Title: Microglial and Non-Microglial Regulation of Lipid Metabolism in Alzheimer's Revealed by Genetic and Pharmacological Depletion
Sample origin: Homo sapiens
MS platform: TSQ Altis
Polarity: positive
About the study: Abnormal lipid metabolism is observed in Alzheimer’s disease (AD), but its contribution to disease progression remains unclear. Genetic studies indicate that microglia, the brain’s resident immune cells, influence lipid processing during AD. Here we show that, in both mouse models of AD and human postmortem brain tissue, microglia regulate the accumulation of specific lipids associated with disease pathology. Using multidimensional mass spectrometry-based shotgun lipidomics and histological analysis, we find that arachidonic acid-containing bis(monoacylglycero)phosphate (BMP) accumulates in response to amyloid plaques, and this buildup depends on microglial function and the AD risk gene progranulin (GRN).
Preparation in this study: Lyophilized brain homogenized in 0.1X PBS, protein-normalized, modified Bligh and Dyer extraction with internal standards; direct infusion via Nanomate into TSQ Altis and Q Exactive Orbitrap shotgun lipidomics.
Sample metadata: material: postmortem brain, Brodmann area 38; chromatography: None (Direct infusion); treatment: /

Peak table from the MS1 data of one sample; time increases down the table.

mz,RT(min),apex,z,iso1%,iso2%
714.3,0.09,3.9e5,-,-,-
759.3,0.10,2.4e5,-,-,-
712.7,0.11,2.8e5,-,-,-
750.0,0.11,2.7e5,-,-,-
797.1,0.11,2.1e5,-,-,-
723.7,0.12,4.3e5,-,-,-
778.2,0.12,1.7e5,-,-,-
644.2,0.14,2.7e5,-,-,-
639.1,0.15,3.0e5,-,-,-
